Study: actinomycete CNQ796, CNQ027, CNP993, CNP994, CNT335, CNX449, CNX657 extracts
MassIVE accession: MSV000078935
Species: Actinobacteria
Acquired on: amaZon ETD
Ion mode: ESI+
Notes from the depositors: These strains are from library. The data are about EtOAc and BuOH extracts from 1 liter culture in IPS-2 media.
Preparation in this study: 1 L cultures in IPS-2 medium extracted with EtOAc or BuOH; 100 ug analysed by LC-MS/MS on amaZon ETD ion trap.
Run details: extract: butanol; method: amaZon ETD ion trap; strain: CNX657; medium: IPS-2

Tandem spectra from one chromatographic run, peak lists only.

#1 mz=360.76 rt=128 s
159.29[7] 217.00[2] 218.76[6] 226.97[100] 227.16[9] 233.07[7] 241.11[3] 242.01[5] 242.96[3] 244.13[7] 245.25[3] 255.38[3] 281.26[4] 290.76[17] 291.13[6] 293.88[3] 294.88[2] 297.88[12] 301.12[6] 303.12[5] 321.17[5] 322.38[12] 324.38[4] 326.26[4] 341.30[17] 342.46[7] 342.80[7] 343.55[2]

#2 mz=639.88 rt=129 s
301.22[23] 303.30[34] 304.28[8] 337.33[30] 337.58[8] 338.30[7] 359.31[100] 359.53[11] 360.28[28] 368.83[11] 453.22[10] 455.15[6] 502.77[7] 504.84[17] 512.86[10] 526.67[6] 570.70[8] 571.11[10] 572.82[14] 573.11[6] 581.39[7] 603.52[9] 604.49[19] 605.39[7] 607.88[6] 611.43[12] 620.63[6] 622.35[6]

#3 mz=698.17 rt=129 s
359.40[1] 360.39[100] 360.64[14] 361.33[25] 361.52[5] 362.29[2] 494.77[1] 562.77[1] 639.54[3] 669.62[1]

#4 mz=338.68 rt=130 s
135.58[4] 149.55[5] 149.87[2] 163.48[6] 177.52[4] 205.40[3] 219.36[3] 233.40[4] 240.47[4] 247.40[4] 254.37[5] 261.31[2] 268.40[4] 282.39[5] 303.39[94] 303.65[16] 304.36[19] 304.57[5] 320.32[2] 321.36[100] 321.61[22] 322.33[21] 323.35[2]

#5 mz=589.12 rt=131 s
250.27[6] 327.29[13] 334.35[12] 360.32[14] 420.86[10] 451.22[85] 452.12[16] 453.21[100] 453.45[8] 454.20[25] 455.27[16] 461.22[36] 463.22[62] 464.26[14] 518.71[9] 519.27[10] 520.84[9] 521.30[7] 543.46[11] 553.41[11] 554.35[15] 567.78[7] 570.54[66] 571.51[19] 572.54[6] 576.41[9] 587.49[13] 589.10[8]

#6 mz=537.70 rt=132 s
217.05[20] 281.42[13] 282.33[8] 342.85[29] 344.94[9] 352.93[8] 360.23[22] 388.41[8] 400.82[61] 402.79[46] 403.01[8] 410.90[100] 411.17[8] 412.85[54] 420.83[20] 451.17[8] 453.11[15] 468.87[38] 469.24[47] 470.31[32] 470.77[33] 490.83[8] 492.86[14] 503.33[13] 510.38[11] 519.39[13] 522.70[8] 528.01[11]

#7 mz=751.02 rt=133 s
360.46[7] 410.94[6] 413.33[100] 413.55[17] 414.31[23] 463.33[13] 479.01[6] 488.99[7] 496.36[83] 496.62[7] 497.37[18] 506.38[8] 524.32[7] 546.82[6] 570.55[21] 588.52[31] 589.52[9] 614.81[26] 616.85[6] 625.55[5] 680.60[6] 682.81[32] 684.72[6] 732.64[18] 733.64[13] 734.66[6] 735.72[5] 748.67[5]

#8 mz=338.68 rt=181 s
109.64[7] 121.62[4] 125.32[7] 135.53[4] 153.26[7] 177.44[9] 191.36[14] 207.44[9] 219.37[5] 221.36[14] 233.50[6] 237.24[2] 239.36[6] 240.26[1] 247.48[8] 252.30[2] 268.42[8] 282.26[4] 303.33[100] 303.64[11] 304.36[22] 321.37[95] 321.63[9] 322.37[13]

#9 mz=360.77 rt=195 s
159.23[13] 217.05[3] 222.88[3] 226.26[3] 227.05[100] 227.25[7] 233.03[8] 242.92[6] 270.38[7] 290.12[2] 291.01[4] 293.30[5] 293.95[4] 296.13[3] 300.74[11] 301.35[16] 303.38[8] 305.25[2] 315.25[4] 318.25[2] 321.23[8] 323.26[4] 325.24[16] 326.00[3] 332.01[8] 340.12[2] 341.33[8] 342.26[4]

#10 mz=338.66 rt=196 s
135.49[4] 149.42[9] 155.01[2] 163.48[4] 177.30[4] 191.40[6] 212.33[5] 217.08[4] 219.13[4] 221.35[5] 233.41[4] 240.38[7] 241.15[3] 247.38[4] 248.18[2] 254.27[2] 268.35[6] 271.17[3] 282.36[5] 296.27[3] 301.88[2] 303.38[92] 303.64[10] 304.39[14] 320.34[3] 321.35[100] 321.55[11] 322.34[18]

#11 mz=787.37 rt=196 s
363.01[27] 431.13[23] 451.39[35] 544.26[20] 581.35[31] 582.71[43] 583.79[32] 584.73[36] 594.66[23] 649.04[21] 649.79[34] 650.84[89] 652.73[62] 662.76[24] 710.63[58] 717.22[43] 718.18[28] 718.82[100] 719.98[22] 720.78[98] 722.55[29] 726.67[29] 729.23[30] 740.74[24] 753.76[50] 756.54[27] 765.26[25] 770.41[26]

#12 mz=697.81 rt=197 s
227.02[1] 360.35[100] 360.59[16] 361.36[23] 422.80[1] 424.87[2] 426.83[1] 427.22[1] 443.88[1] 456.26[1] 492.95[2] 494.90[2] 558.38[2] 559.91[3] 560.83[4] 561.79[3] 562.78[2] 617.16[2] 627.86[5] 628.85[6] 629.83[1] 630.79[3] 631.17[1] 639.54[7] 650.78[1] 675.26[1] 689.16[2] 690.97[2]
